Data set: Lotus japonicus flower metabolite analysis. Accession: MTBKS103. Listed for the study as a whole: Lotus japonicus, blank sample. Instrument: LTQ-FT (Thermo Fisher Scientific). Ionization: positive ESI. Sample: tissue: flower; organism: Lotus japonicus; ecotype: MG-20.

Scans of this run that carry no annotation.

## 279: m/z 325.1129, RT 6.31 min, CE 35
127.0536 / 6 | 144.9901 / 7 | 162.9189 / 11 | 247.0874 / 3 | 253.0159 / 7 | 258.9177 / 12 | 270.9768 / 24 | 288.8451 / 100 | 307.0081 / 8

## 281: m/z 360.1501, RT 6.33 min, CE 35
162.9267 / 8 | 179.9849 / 3 | 288.8321 / 6 | 324.8721 / 100 | 342.0560 / 4

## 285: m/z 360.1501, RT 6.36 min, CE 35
162.9343 / 8 | 288.8273 / 7 | 324.8662 / 100 | 341.9573 / 4

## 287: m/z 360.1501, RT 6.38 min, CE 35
162.9827 / 8 | 288.8237 / 7 | 324.8756 / 100 | 325.9459 / 3 | 342.0115 / 5

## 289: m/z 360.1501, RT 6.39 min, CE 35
162.9746 / 9 | 288.8228 / 7 | 324.8525 / 100 | 342.0283 / 6

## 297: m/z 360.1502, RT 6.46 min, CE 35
162.9345 / 8 | 288.8326 / 7 | 324.8541 / 100 | 342.0142 / 8 | 342.9695 / 3

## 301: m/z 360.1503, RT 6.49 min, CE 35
162.9901 / 8 | 180.0825 / 3 | 288.9405 / 8 | 324.8470 / 100 | 342.0392 / 7 | 342.8853 / 9

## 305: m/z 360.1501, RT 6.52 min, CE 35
162.9225 / 3 | 180.1317 / 4 | 276.7802 / 3 | 288.8075 / 11 | 306.9221 / 6 | 324.8014 / 100 | 342.7459 / 46

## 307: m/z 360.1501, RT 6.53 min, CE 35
163.0544 / 4 | 180.0518 / 4 | 198.0874 / 5 | 259.0051 / 4 | 288.9370 / 13 | 306.7319 / 14 | 324.3309 / 26 | 324.9971 / 100 | 342.2039 / 10 | 342.8638 / 60

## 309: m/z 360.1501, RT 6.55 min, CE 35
179.9775 / 4 | 198.0566 / 5 | 258.7800 / 3 | 276.7298 / 5 | 288.8401 / 13 | 306.9602 / 9 | 324.8579 / 100 | 342.7307 / 68

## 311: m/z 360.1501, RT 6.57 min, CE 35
162.9791 / 3 | 180.1356 / 6 | 198.0297 / 4 | 258.8578 / 4 | 288.9577 / 12 | 306.9368 / 9 | 324.7290 / 100 | 342.0907 / 12 | 342.7820 / 66

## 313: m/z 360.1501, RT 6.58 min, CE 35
162.9377 / 3 | 180.0520 / 5 | 198.0960 / 5 | 258.7398 / 4 | 276.7734 / 5 | 288.8723 / 12 | 306.7741 / 11 | 324.7156 / 100 | 342.7094 / 67

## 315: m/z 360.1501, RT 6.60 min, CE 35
145.0560 / 3 | 162.9629 / 5 | 180.0607 / 6 | 198.1522 / 7 | 258.7766 / 4 | 276.9668 / 4 | 288.9553 / 15 | 306.8727 / 14 | 324.3575 / 32 | 324.9598 / 100 | 342.7166 / 92

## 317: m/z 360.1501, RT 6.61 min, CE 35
127.1317 / 3 | 162.9165 / 3 | 180.0759 / 6 | 198.1272 / 5 | 288.8430 / 17 | 306.7415 / 16 | 324.2373 / 19 | 324.9367 / 100 | 342.1238 / 6 | 342.7510 / 78

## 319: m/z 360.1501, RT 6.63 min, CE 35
126.9468 / 3 | 162.9063 / 3 | 180.0484 / 5 | 198.0669 / 4 | 258.9056 / 3 | 276.9071 / 4 | 288.9263 / 14 | 306.8312 / 10 | 324.7445 / 100 | 342.1592 / 7 | 342.8318 / 65

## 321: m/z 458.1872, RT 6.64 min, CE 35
277.0722 / 13 | 277.7343 / 24 | 295.8822 / 100 | 362.2718 / 18 | 367.2781 / 22

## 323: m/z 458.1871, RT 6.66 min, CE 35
277.4968 / 13 | 296.3882 / 28 | 324.8849 / 100

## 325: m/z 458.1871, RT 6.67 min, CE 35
277.7788 / 100 | 296.0870 / 54 | 439.2852 / 18

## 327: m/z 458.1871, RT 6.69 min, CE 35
276.5433 / 24 | 278.0831 / 100 | 295.9712 / 49

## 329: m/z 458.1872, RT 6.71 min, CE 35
277.5034 / 15 | 295.6091 / 100

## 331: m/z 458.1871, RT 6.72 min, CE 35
277.8911 / 100 | 295.6000 / 43 | 430.1433 / 71

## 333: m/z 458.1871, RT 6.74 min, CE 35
133.3036 / 50 | 278.1403 / 58 | 295.9058 / 100

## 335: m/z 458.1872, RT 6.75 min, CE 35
293.8093 / 45 | 296.1714 / 46 | 324.8719 / 17 | 374.2756 / 100 | 376.2918 / 23

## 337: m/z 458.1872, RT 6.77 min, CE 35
205.1165 / 22 | 277.9027 / 47 | 295.1439 / 100 | 324.9359 / 19 | 342.9366 / 72

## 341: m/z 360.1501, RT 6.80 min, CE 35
162.8876 / 4 | 180.0021 / 5 | 198.0724 / 5 | 259.0498 / 3 | 276.8041 / 6 | 288.9803 / 12 | 306.3795 / 5 | 307.0008 / 9 | 324.0808 / 10 | 324.7990 / 100 | 342.3466 / 17 | 342.9675 / 60

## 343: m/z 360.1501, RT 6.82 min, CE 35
162.9599 / 4 | 180.0469 / 5 | 198.1693 / 5 | 276.8184 / 6 | 288.9097 / 12 | 306.7851 / 11 | 324.7903 / 100 | 342.1808 / 9 | 342.9470 / 60

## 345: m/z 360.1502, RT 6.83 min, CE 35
144.9916 / 3 | 162.9497 / 4 | 179.9850 / 4 | 198.0735 / 5 | 276.7884 / 4 | 288.9501 / 10 | 306.9226 / 11 | 324.7744 / 100 | 342.1407 / 5 | 342.8350 / 67

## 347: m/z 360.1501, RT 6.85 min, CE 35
127.1362 / 3 | 162.9479 / 3 | 180.0351 / 5 | 198.0385 / 3 | 276.6949 / 5 | 288.8374 / 12 | 307.0042 / 9 | 324.8079 / 100 | 342.7281 / 73

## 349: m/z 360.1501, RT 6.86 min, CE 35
180.0699 / 5 | 198.1490 / 4 | 276.9684 / 4 | 288.8641 / 12 | 306.9456 / 9 | 324.7602 / 100 | 342.7256 / 72

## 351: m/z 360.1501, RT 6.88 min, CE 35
127.1135 / 4 | 162.9092 / 4 | 180.0404 / 5 | 198.1289 / 5 | 258.8404 / 5 | 276.7643 / 5 | 288.9547 / 14 | 306.8187 / 14 | 324.1370 / 16 | 324.8219 / 100 | 342.7878 / 78

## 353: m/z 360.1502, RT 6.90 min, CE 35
127.0204 / 4 | 163.0258 / 5 | 180.0275 / 6 | 198.1521 / 6 | 276.8817 / 6 | 288.9269 / 16 | 306.7856 / 12 | 324.2691 / 21 | 324.9333 / 100 | 342.3152 / 22 | 342.9658 / 66

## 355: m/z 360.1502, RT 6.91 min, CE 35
162.9521 / 4 | 180.0697 / 5 | 198.0618 / 4 | 276.8185 / 5 | 288.8896 / 12 | 306.8589 / 10 | 324.7902 / 100 | 342.1342 / 8 | 342.8079 / 66

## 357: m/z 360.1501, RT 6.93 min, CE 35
163.0302 / 4 | 180.1067 / 4 | 198.1230 / 6 | 258.9489 / 3 | 288.9198 / 12 | 306.8630 / 12 | 324.7592 / 100 | 342.1731 / 8 | 342.7920 / 63

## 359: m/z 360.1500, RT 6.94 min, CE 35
126.9948 / 3 | 162.9847 / 6 | 179.9619 / 6 | 198.0864 / 5 | 258.9985 / 3 | 276.7177 / 7 | 288.8874 / 16 | 306.8836 / 14 | 324.3478 / 33 | 324.9586 / 100 | 342.7330 / 92

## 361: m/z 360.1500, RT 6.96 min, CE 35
162.9031 / 3 | 180.0490 / 5 | 198.0145 / 4 | 276.9585 / 4 | 289.0492 / 13 | 306.8435 / 12 | 324.7681 / 100 | 342.1130 / 8 | 342.8272 / 61

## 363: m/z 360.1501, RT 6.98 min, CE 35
162.9195 / 3 | 179.9965 / 5 | 198.0813 / 4 | 258.8670 / 4 | 276.7086 / 5 | 288.8547 / 12 | 306.6910 / 12 | 324.7860 / 100 | 342.7725 / 72

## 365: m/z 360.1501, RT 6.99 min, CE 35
162.9580 / 3 | 180.0835 / 4 | 198.0768 / 4 | 276.8320 / 4 | 288.8776 / 12 | 306.9351 / 10 | 324.7445 / 100 | 342.0568 / 6 | 342.7542 / 62

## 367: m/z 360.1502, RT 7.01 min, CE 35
163.0257 / 5 | 180.0771 / 6 | 198.0422 / 4 | 276.8558 / 6 | 288.9348 / 13 | 306.7798 / 14 | 324.1697 / 12 | 324.8068 / 100 | 342.7369 / 73

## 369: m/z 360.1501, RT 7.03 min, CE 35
127.1355 / 3 | 162.9785 / 5 | 180.0380 / 7 | 198.1556 / 5 | 258.8037 / 5 | 288.7658 / 22 | 306.1356 / 4 | 306.8843 / 17 | 324.3374 / 38 | 324.9625 / 99 | 342.2691 / 13 | 342.9536 / 100

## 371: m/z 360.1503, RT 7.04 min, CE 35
162.9626 / 4 | 180.0280 / 4 | 198.0795 / 5 | 258.7314 / 3 | 276.7836 / 6 | 289.0275 / 11 | 306.9599 / 10 | 324.1437 / 12 | 324.8246 / 100 | 342.1713 / 13 | 342.7910 / 69

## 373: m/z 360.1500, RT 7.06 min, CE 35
163.0547 / 4 | 180.0319 / 5 | 198.0230 / 6 | 276.8530 / 7 | 288.9661 / 15 | 306.9094 / 10 | 324.1939 / 18 | 324.8005 / 100 | 342.7357 / 76

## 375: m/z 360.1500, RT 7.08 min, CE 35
163.0477 / 4 | 180.0539 / 5 | 198.1453 / 5 | 276.8525 / 6 | 288.9564 / 12 | 306.9348 / 9 | 324.7462 / 100 | 342.1898 / 8 | 342.8243 / 58

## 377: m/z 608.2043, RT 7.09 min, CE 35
210.9859 / 5 | 229.1077 / 4 | 264.9458 / 24 | 308.9805 / 14 | 386.9305 / 6 | 396.7405 / 10 | 404.9234 / 28 | 422.9425 / 7 | 440.7041 / 100 | 443.9782 / 9 | 445.0347 / 8 | 518.7559 / 4 | 536.1890 / 3 | 536.9203 / 10 | 554.7857 / 4 | 560.8086 / 3 | 572.1588 / 11 | 572.8666 / 57 | 588.2974 / 4 | 589.0285 / 5

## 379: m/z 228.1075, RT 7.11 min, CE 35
192.8563 / 100 | 210.3092 / 4 | 210.9290 / 18

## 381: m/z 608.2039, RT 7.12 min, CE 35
210.9283 / 7 | 264.8390 / 25 | 308.8965 / 17 | 360.8159 / 3 | 387.0247 / 5 | 396.7949 / 13 | 404.8520 / 33 | 423.0686 / 6 | 440.1209 / 10 | 440.8258 / 100 | 443.9733 / 7 | 445.1107 / 5 | 519.0013 / 3 | 536.7302 / 13 | 554.8261 / 3 | 560.8662 / 4 | 572.0656 / 8 | 572.7294 / 65 | 588.9983 / 3

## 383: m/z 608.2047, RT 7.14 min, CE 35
211.0698 / 5 | 228.9973 / 3 | 264.9347 / 20 | 308.8195 / 19 | 387.1057 / 5 | 396.8038 / 9 | 404.9485 / 26 | 422.8820 / 9 | 440.6996 / 100 | 444.0367 / 5 | 458.6780 / 3 | 500.7939 / 3 | 518.8290 / 3 | 536.7856 / 11 | 560.9105 / 4 | 572.6662 / 64 | 588.5255 / 4

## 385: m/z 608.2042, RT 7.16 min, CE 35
211.0614 / 8 | 229.0680 / 5 | 264.8210 / 24 | 308.8712 / 18 | 387.1777 / 4 | 396.7612 / 12 | 404.8425 / 33 | 422.7857 / 11 | 440.1541 / 17 | 440.7761 / 100 | 444.0213 / 4 | 445.0469 / 5 | 458.5395 / 3 | 518.8893 / 6 | 536.2122 / 6 | 536.8705 / 12 | 554.7378 / 4 | 560.9233 / 4 | 572.7123 / 72 | 588.8658 / 4 | 590.3512 / 5

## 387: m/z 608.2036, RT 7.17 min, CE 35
211.0671 / 6 | 228.9541 / 5 | 264.9973 / 23 | 308.9669 / 16 | 386.9536 / 5 | 396.8305 / 9 | 404.3866 / 4 | 405.0198 / 25 | 422.9559 / 6 | 440.1636 / 11 | 440.8086 / 100 | 443.9925 / 8 | 445.0070 / 4 | 458.7350 / 5 | 519.0095 / 3 | 536.6564 / 13 | 554.9923 / 3 | 560.9234 / 6 | 572.6533 / 63 | 588.9165 / 3 | 589.9946 / 3

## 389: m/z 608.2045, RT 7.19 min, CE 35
211.0972 / 5 | 228.9032 / 7 | 264.8973 / 23 | 308.8976 / 19 | 360.9587 / 3 | 386.9064 / 6 | 396.8615 / 11 | 404.9308 / 33 | 422.8390 / 12 | 440.1534 / 16 | 440.8051 / 100 | 444.0020 / 6 | 445.0727 / 7 | 458.8303 / 4 | 518.8952 / 6 | 536.8866 / 13 | 554.8469 / 6 | 560.8674 / 14 | 572.0884 / 12 | 572.7557 / 72 | 588.9691 / 4 | 590.0273 / 4

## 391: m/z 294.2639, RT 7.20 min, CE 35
249.0112 / 100 | 250.1248 / 10

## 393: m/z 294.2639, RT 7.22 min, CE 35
248.9771 / 100 | 249.9826 / 9

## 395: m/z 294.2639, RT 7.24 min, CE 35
173.0705 / 3 | 249.0390 / 100 | 250.0723 / 8

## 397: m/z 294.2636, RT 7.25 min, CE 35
248.9949 / 100 | 250.0753 / 10

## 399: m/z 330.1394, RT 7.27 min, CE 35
259.0340 / 8 | 294.8719 / 100 | 295.9965 / 4 | 312.2998 / 8 | 312.9315 / 14

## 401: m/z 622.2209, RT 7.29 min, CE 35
211.0358 / 8 | 229.0861 / 6 | 255.0036 / 18 | 264.9454 / 26 | 268.8109 / 3 | 272.8254 / 6 | 322.8209 / 100 | 360.8659 / 3 | 396.7361 / 23 | 400.8936 / 4 | 404.6573 / 8 | 418.9227 / 12 | 436.8622 / 10 | 454.0459 / 20 | 454.6886 / 77 | 472.5685 / 5 | 532.8481 / 4 | 550.6138 / 7 | 586.5659 / 32

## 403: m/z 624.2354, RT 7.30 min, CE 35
254.9632 / 7 | 264.9961 / 16 | 284.9743 / 36 | 322.8026 / 66 | 323.8373 / 14 | 324.9827 / 9 | 342.7780 / 6 | 396.8101 / 18 | 416.9427 / 9 | 418.7922 / 10 | 426.8410 / 8 | 436.7660 / 12 | 454.1441 / 17 | 454.7581 / 62 | 456.9105 / 14 | 474.0832 / 6 | 474.8183 / 41 | 586.6642 / 30 | 587.6523 / 10 | 588.7454 / 14 | 606.0762 / 9 | 606.7644 / 100

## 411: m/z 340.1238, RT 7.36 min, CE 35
157.1162 / 8 | 171.0904 / 10 | 174.8965 / 59 | 188.9698 / 37 | 286.8719 / 16 | 304.1135 / 6 | 304.7734 / 20 | 322.0475 / 100 | 323.0939 / 10

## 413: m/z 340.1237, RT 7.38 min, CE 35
157.1131 / 6 | 171.1261 / 7 | 174.9534 / 57 | 188.9532 / 43 | 286.8519 / 20 | 304.1044 / 4 | 304.7846 / 20 | 322.0190 / 100 | 323.0967 / 13

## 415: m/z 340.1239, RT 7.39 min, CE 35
157.0388 / 7 | 170.9396 / 9 | 174.8995 / 56 | 175.9933 / 3 | 188.8902 / 41 | 286.8582 / 17 | 303.9969 / 10 | 304.8665 / 19 | 322.0130 / 100 | 323.0306 / 13

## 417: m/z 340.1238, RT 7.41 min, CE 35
157.0355 / 7 | 171.1145 / 11 | 174.9465 / 53 | 188.9465 / 34 | 286.8771 / 15 | 303.9384 / 4 | 304.7133 / 21 | 322.0146 / 100 | 322.9993 / 13

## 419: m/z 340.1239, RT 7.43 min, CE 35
157.0797 / 7 | 170.9736 / 8 | 174.9825 / 50 | 188.9460 / 35 | 286.8719 / 16 | 304.1516 / 4 | 304.7957 / 18 | 321.9684 / 100 | 322.9802 / 13

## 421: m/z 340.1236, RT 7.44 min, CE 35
157.0146 / 8 | 171.0185 / 9 | 174.9365 / 52 | 188.9239 / 35 | 286.9562 / 15 | 303.9600 / 6 | 304.8022 / 18 | 322.0003 / 100 | 322.9295 / 11

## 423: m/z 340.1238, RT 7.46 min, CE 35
157.0893 / 7 | 170.9656 / 10 | 174.9090 / 50 | 188.9794 / 33 | 190.0327 / 3 | 286.8304 / 16 | 304.1600 / 7 | 304.8384 / 19 | 322.0350 / 100 | 323.0703 / 12
